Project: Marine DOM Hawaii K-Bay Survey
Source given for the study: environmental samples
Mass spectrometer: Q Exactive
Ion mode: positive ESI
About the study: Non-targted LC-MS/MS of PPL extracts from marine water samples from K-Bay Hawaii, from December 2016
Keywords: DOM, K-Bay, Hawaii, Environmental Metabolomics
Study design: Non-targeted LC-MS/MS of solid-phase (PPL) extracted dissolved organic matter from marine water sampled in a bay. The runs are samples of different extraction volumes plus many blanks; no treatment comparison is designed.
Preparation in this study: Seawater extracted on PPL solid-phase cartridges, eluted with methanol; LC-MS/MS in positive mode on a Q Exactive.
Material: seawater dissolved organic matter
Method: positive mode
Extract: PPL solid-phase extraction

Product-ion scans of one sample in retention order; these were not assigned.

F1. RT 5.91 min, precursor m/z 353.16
S over 30%: 273.1484, 319.1537, 335.1488, 337.1638, 353.1567
M 10 to 30%: 83.0492, 99.0438, 101.0599, 105.0697, 107.0857, 109.0650, 119.0856, 145.1015, 157.1017, 159.1172, 163.1330, 171.1167, 173.0959, 177.0908, 187.1118, 203.1066, 205.1217, 215.1069, 229.1227, 243.1376, 245.1530, 257.1173, 261.1476, 271.1331, 275.1268, 289.1432, 291.1584, 301.1430, 307.1533, 317.1374, 336.1493

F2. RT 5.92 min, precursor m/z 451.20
S over 30%: 417.1453, 451.2020
M 10 to 30%: 83.0494, 87.0442, 89.0597, 95.0492, 107.0855, 109.0646, 119.0857, 121.0647, 145.1016, 157.1012, 163.0757, 173.0962, 183.1167, 195.1178, 197.0957, 201.0910, 215.1067, 231.1012, 239.1432, 253.1226, 309.1488, 313.1417, 327.1590, 353.1743, 355.1544, 357.1330, 371.1475, 371.1867, 389.1590, 399.1812, 416.1745, 417.1973, 435.1640, 447.3457

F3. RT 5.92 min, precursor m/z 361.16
S over 30%: 361.1636
M 10 to 30%: 119.0853, 171.1177, 269.1534, 297.1476, 315.1585, 343.1545, 344.1517
W up to 10%: 81.0702, 83.0493, 85.0649, 93.0699, 97.0647, 107.0854, 109.0647, 133.1013, 135.0804, 143.0857, 145.1015, 147.0807, 149.0956, 151.0754, 157.1012, 159.0807, 169.1012, 175.0753, 183.1169, 185.1326, 209.1321, 213.1275, 215.1067, 283.1343, 313.1268, 316.1583, 321.1303, 343.1156

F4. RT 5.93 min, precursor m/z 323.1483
S over 30%: 323.1471
M 10 to 30%: 83.0494, 101.0598, 107.0856, 109.0649, 119.0855, 121.0649, 123.0807, 135.0798, 157.1015, 159.1173, 161.0962, 171.1166, 173.0967, 175.1120, 187.1116, 189.0914, 189.1268, 199.1118, 203.1075, 213.1275, 217.1225, 231.1387, 243.1371, 245.1156, 259.1327, 277.1434, 287.1284, 287.1646, 289.1430, 292.1180, 305.1375, 305.1738, 306.1367, 306.1734, 307.1533

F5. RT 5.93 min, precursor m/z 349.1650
S over 30%: 331.1541, 349.1637
M 10 to 30%: 81.0701, 95.0856, 121.1011, 133.1014, 144.0658, 145.1014, 147.0806, 157.1011, 159.1171, 161.0963, 171.1169, 173.0955, 183.1171, 197.1329, 199.1116, 211.1116, 215.1060, 217.1227, 225.1277, 229.1228, 239.1435, 243.1382, 257.1546, 267.1377, 271.1329, 285.1485, 303.1593, 313.1430, 318.1351, 331.1913, 332.1521, 333.1390, 333.1681
W up to 10%: 201.1267

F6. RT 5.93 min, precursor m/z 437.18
S over 30%: 437.1794
M 10 to 30%: 81.0701, 83.0492, 89.0597, 95.0490, 97.0649, 105.0699, 107.0856, 109.0650, 119.0853, 123.0804, 133.1012, 135.0804, 145.1012, 157.1011, 159.1169, 227.1066, 255.1378, 269.1531, 295.1317, 311.1626, 313.1427, 327.1583, 339.1595, 343.1550, 355.1537, 357.1698, 373.1662, 375.1825, 385.1648, 391.1763, 403.1363, 403.1797, 419.1689, 420.1698, 421.1931

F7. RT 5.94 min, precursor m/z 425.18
S over 30%: 83.0494, 95.0493, 96.0808, 107.0857, 109.0646, 119.0856, 133.1012, 135.0805, 143.0858, 157.1014, 159.0804, 173.0960, 185.0963, 189.0907, 203.1065, 241.1228, 283.1320, 285.1482, 287.1271, 299.1268, 299.1639, 301.1422, 313.1427, 317.1382, 327.1592, 345.1328, 345.1699, 363.1375, 363.1830, 373.1654, 385.1652, 391.1368, 391.1792, 409.1454, 409.1935, 425.1760

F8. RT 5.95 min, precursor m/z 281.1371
S over 30%: 119.0855, 161.0960, 190.1222, 203.1068, 217.1225, 263.1267, 264.1599, 265.1432, 281.1364
M 10 to 30%: 81.0700, 93.0700, 97.0648, 105.0700, 107.0856, 109.0648, 109.1012, 121.1010, 123.0806, 131.0855, 133.1009, 135.0802, 143.0857, 145.1011, 147.1164, 159.1167, 165.0909, 173.1327, 175.1117, 189.0906, 189.1276, 219.1380, 221.1170, 235.1336, 245.1172, 247.1336, 250.1440

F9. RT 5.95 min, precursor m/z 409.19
S over 30%: 285.1480, 329.1375, 347.1489, 357.1700, 375.1391, 375.1880, 393.1511, 409.1908
M 10 to 30%: 83.0493, 109.0649, 119.0859, 135.0805, 145.1009, 157.1013, 171.1169, 173.0963, 185.1326, 199.1117, 211.1118, 213.0918, 225.1286, 229.1223, 255.1382, 257.1161, 287.1274, 315.1209, 315.1583, 327.1588, 329.1749, 331.1520, 345.1331, 345.1709, 357.1391, 373.1655, 391.1365, 391.1782

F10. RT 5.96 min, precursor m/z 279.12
S over 30%: 81.0701, 145.1012, 279.1208
M 10 to 30%: 105.0699, 107.0857, 109.0649, 119.0854, 121.1013, 123.0805, 133.1013, 135.0803, 151.0755, 159.0807, 159.1168, 161.0963, 171.1170, 173.0961, 173.1318, 175.1119, 176.1073, 177.0912, 187.1118, 191.1066, 201.0913, 205.1225, 215.1072, 215.1432, 217.1220, 219.1018, 219.1379, 233.1168, 233.1541, 234.1131, 261.1117, 261.1482, 262.1479

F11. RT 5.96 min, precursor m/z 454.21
S over 30%: 83.0492, 95.0492, 99.0443, 105.0701, 107.0857, 109.0652, 119.0854, 121.0649, 123.0807, 135.0806, 137.0599, 145.1007, 151.0753, 153.0552, 157.1015, 161.0959, 163.0758, 171.1167, 177.0909, 215.1072, 218.9574, 245.0831, 281.1172, 285.1488, 313.1444, 331.1540, 341.1397, 355.1535, 359.1490, 373.1627, 377.1610, 391.1783, 401.1533, 419.1682, 437.1818, 447.3469

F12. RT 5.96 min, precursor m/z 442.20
S over 30%: 83.0493, 95.0494, 109.0647, 111.0441, 119.0857, 121.1010, 123.0805, 131.0855, 145.1010, 147.0804, 157.1015, 161.0960, 177.0912, 179.1066, 187.1327, 189.0910, 193.0860, 199.1114, 203.1063, 205.0855, 215.1077, 255.1386, 259.1331, 283.1321, 329.1378, 333.1332, 343.1535, 347.1496, 361.1671, 365.1612, 379.1371, 379.1797, 389.1591, 401.1569, 407.1709, 425.1862

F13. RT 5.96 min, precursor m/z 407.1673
S over 30%: 407.1676
M 10 to 30%: 95.0493, 107.0854, 109.0649, 119.0857, 131.0856, 135.0805, 147.0804, 157.1015, 161.0965, 171.1168, 173.0963, 237.1281, 241.1227, 269.1533, 283.1326, 297.1476, 299.1640, 301.1414, 315.1586, 325.1435, 327.1593, 329.1381, 343.1547, 345.1700, 361.1651, 373.1653, 389.1573, 390.1585, 391.1784
W up to 10%: 83.0494, 145.1010, 187.1120, 255.1378, 281.1525, 371.1476

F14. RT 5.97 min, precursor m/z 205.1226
S over 30%: 205.1223
M 10 to 30%: 187.1117
W up to 10%: 91.0542, 93.0699, 105.0698, 107.0855, 117.0698, 119.0857, 121.0647, 121.1011, 131.0855, 133.1010, 135.0805, 135.1164, 144.0934, 145.0647, 145.1013, 147.0805, 159.0806, 159.1169, 161.0961, 163.0749, 163.1116, 177.0910, 177.1275, 187.0751, 188.1072, 188.1150

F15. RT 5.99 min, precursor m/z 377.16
S over 30%: 377.1577
M 10 to 30%: 145.1008, 157.1011, 271.1333, 285.1486, 313.1427, 331.1531, 343.1538, 359.1463, 359.1911, 360.1447, 361.1659
W up to 10%: 93.0700, 105.0699, 107.0855, 111.0442, 119.0856, 123.0805, 147.0806, 161.0964, 171.1169, 173.0960, 183.1169, 185.0962, 187.1115, 203.1069, 211.1117, 225.1281, 241.1226, 243.1381, 255.1378, 267.1367, 315.1583, 317.1389, 341.1382, 360.1834

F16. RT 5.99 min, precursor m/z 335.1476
S over 30%: 335.1471
M 10 to 30%: 93.0701, 95.0490, 105.0701, 107.0858, 119.0859, 121.0645, 121.1013, 145.1009, 157.1013, 159.1169, 161.0972, 165.0547, 171.1170, 173.0961, 183.1168, 185.1335, 189.0916, 201.1273, 211.1120, 213.1275, 215.1070, 229.1233, 243.1378, 257.1170, 257.1528, 271.1067, 271.1337, 273.1484, 275.1277, 289.1432, 303.1331, 317.1383, 317.1746, 318.1719, 319.1541

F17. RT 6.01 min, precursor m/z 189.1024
S over 30%: 189.1023
M 10 to 30%: 161.1075
W up to 10%: 80.0496, 83.0858, 93.0698, 95.0857, 103.0542, 105.0700, 108.0443, 111.0804, 117.0700, 120.0445, 120.0808, 130.0656, 131.0493, 132.0442, 134.0599, 134.0965, 139.0752, 143.0859, 144.0805, 145.0650, 145.1009, 146.0839, 147.0795, 148.0757, 157.0859, 158.0603, 161.0601, 162.0904, 162.1115, 171.9985, 172.0754

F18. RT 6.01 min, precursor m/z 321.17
S over 30%: 303.1594, 321.1689
M 10 to 30%: 93.0700, 95.0856, 107.0856, 109.0650, 119.0858, 123.0808, 133.1011, 143.0854, 145.1013, 157.1013, 159.0804, 159.1169, 161.0963, 171.1177, 173.0965, 173.1327, 175.1120, 177.0909, 187.1117, 201.0912, 201.1281, 203.1065, 215.1083, 229.1222, 243.1394, 257.1179, 257.1528, 275.1267, 275.1631, 276.1618, 285.1482, 303.1223, 304.1573, 305.1381

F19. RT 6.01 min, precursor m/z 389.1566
S over 30%: 389.1579
M 10 to 30%: 119.0856, 371.1473
W up to 10%: 79.0545, 83.0493, 93.0700, 95.0855, 107.0855, 109.0648, 109.1014, 131.0858, 133.1008, 135.0806, 143.0857, 145.1016, 147.0806, 157.1013, 161.0961, 167.0705, 173.0966, 175.0756, 177.0917, 181.0859, 187.1115, 193.0859, 199.1120, 209.1320, 223.1131, 255.1379, 297.1484, 325.1422, 325.1786, 341.1230, 343.1546, 371.1913, 372.1841

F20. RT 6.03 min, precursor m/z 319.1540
S over 30%: 319.1531
M 10 to 30%: 105.0700, 107.0857, 119.0858, 133.1012, 141.0548, 143.0855, 147.0808, 147.1172, 157.1012, 159.1166, 161.0962, 171.1170, 173.0963, 175.1120, 177.0909, 185.1330, 187.1119, 199.1119, 213.1279, 227.1069, 227.1438, 231.1379, 241.1219, 243.1223, 245.1537, 255.1375, 259.1340, 273.1117, 273.1479, 274.1463, 279.1198, 283.1324, 301.1432, 301.1792, 302.1425

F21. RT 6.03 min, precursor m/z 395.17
S over 30%: 215.1070, 271.1325, 315.1581, 333.1700, 343.1542, 361.1650, 377.1575, 379.1326, 379.1790, 395.1669
M 10 to 30%: 107.0856, 119.0855, 135.0801, 145.1010, 147.0801, 157.1016, 171.1166, 173.0964, 177.0909, 183.1168, 185.0962, 187.1113, 213.1284, 229.1233, 241.1231, 243.1381, 269.1538, 297.1475, 299.1266, 301.1436, 313.1423, 331.1540, 333.1328, 359.1483, 361.1270, 378.1540

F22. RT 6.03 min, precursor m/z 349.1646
S over 30%: 331.1545, 349.1637
M 10 to 30%: 99.0441, 105.0700, 107.0856, 119.0856, 121.1012, 131.0857, 145.1012, 157.1015, 159.0807, 159.1161, 161.0963, 171.1170, 173.0964, 183.1171, 187.1117, 189.0910, 197.1333, 199.1122, 215.1072, 225.1278, 229.1229, 243.1371, 257.1535, 267.1374, 271.1334, 285.1485, 287.1638, 289.1432, 303.1586, 313.1427, 315.1592, 332.1520, 333.1333, 333.1708

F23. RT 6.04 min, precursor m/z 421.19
S over 30%: 421.1896
M 10 to 30%: 95.0492, 107.0857, 109.0648, 119.0856, 121.0648, 131.0856, 133.1013, 147.0808, 157.1014, 161.0961, 169.1012, 173.0965, 187.1116, 209.1325, 211.1120, 227.1067, 241.1217, 253.1224, 283.1331, 297.1484, 311.1640, 313.1426, 325.1428, 339.1583, 341.1755, 357.1702, 359.1492, 359.1866, 361.1671, 385.1628, 387.1809, 403.1764, 404.1772, 405.1542, 405.1924

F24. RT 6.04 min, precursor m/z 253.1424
S over 30%: 97.0648, 193.1223, 207.1381, 217.1226, 235.1329, 253.1418
M 10 to 30%: 93.0702, 95.0856, 105.0698, 107.0856, 109.0650, 111.0800, 119.0856, 121.1008, 123.0804, 126.0670, 133.1013, 139.0751, 147.1169, 151.0755, 151.1121, 161.0962, 175.1114, 189.1275, 193.0849, 208.1426, 236.1366
W up to 10%: 81.0698, 95.0490, 125.0956, 137.0957, 147.0800, 149.0957, 161.1321, 177.0900, 207.1002

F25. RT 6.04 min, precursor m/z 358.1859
S over 30%: 93.0701, 95.0493, 95.0855, 105.0699, 107.0856, 109.0648, 111.0441, 113.0597, 119.0856, 121.1014, 131.0856, 133.1012, 135.0806, 147.0806, 149.0963, 157.1015, 175.1115, 185.0963, 185.1150, 191.1065, 193.0860, 213.1273, 217.1225, 231.1026, 245.1172, 259.1328, 263.1283, 267.1379, 277.1427, 295.1563, 305.1372, 313.1432, 317.1370, 323.1491, 341.1371, 341.1723

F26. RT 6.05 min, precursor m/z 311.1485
S over 30%: 115.0754, 311.1459
M 10 to 30%: 97.0650, 101.0598, 102.0630, 105.0699, 107.0857, 109.0648, 119.0856, 121.1010, 123.0804, 133.1012, 145.1011, 149.0964, 159.1168, 173.0966, 175.1122, 177.0906, 187.1116, 191.1063, 205.1219, 219.1023, 219.1386, 231.1379, 231.1593, 247.1320, 265.1434, 275.1275, 277.1434, 293.1375, 294.1388, 295.1537
W up to 10%: 161.0965, 201.1276, 217.0870, 233.1175

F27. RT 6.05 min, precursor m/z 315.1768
S over 30%: 315.1770
W up to 10%: 81.0700, 83.0493, 93.0698, 95.0856, 101.0596, 105.0699, 107.0856, 109.0646, 109.1012, 119.0857, 121.1010, 123.0802, 133.1008, 135.0800, 139.0751, 143.0161, 143.0852, 147.0801, 149.0961, 153.0907, 161.0959, 163.0753, 165.0909, 173.0956, 175.1115, 177.0909, 221.1171, 235.1328, 239.1281, 249.1117, 253.1423, 263.1273, 269.1528, 281.1373, 299.1491

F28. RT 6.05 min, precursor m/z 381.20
S over 30%: 109.0653, 157.1010, 161.0959, 171.1168, 173.0962, 185.1326, 187.1116, 201.0904, 213.1275, 215.1065, 217.1223, 229.1216, 241.1219, 243.1382, 257.1527, 273.1480, 285.1476, 299.1641, 301.1427, 319.1533, 329.1375, 335.1482, 347.1485, 363.1410, 363.1827, 365.1593
M 10 to 30%: 83.0494, 119.0857, 231.1376, 255.1379, 257.1170, 271.1326, 283.1328, 303.1220, 317.1378, 347.1859

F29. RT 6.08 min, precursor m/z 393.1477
S over 30%: 393.1516
M 10 to 30%: 83.0493, 107.0856, 109.0649, 119.0856, 121.0648, 143.1178, 157.1013, 159.1168, 161.0962, 171.1171, 173.0959, 177.0913, 181.0413, 183.1171, 187.1120, 227.1067, 241.1228, 255.1373, 269.1169, 285.1479, 287.1272, 301.1429, 311.1264, 313.1420, 315.1580, 329.1389, 329.1742, 331.1536, 347.1486, 357.1698, 359.1486, 375.1381, 375.1846, 376.1811, 377.1585

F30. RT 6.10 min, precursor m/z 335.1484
S over 30%: 335.1469
M 10 to 30%: 107.0854, 109.0648, 119.0851, 121.1014, 123.0804, 133.1014, 145.1016, 157.1012, 159.1166, 161.0955, 169.1014, 177.0911, 183.1169, 187.1115, 197.1327, 203.1066, 211.1130, 215.1075, 229.1228, 243.1384, 257.1161, 271.1331, 271.1674, 273.1483, 289.1433, 290.1428, 299.1268, 299.1635, 317.1382, 317.1748, 318.1369, 318.1730, 319.1539
W up to 10%: 135.0804, 201.1274
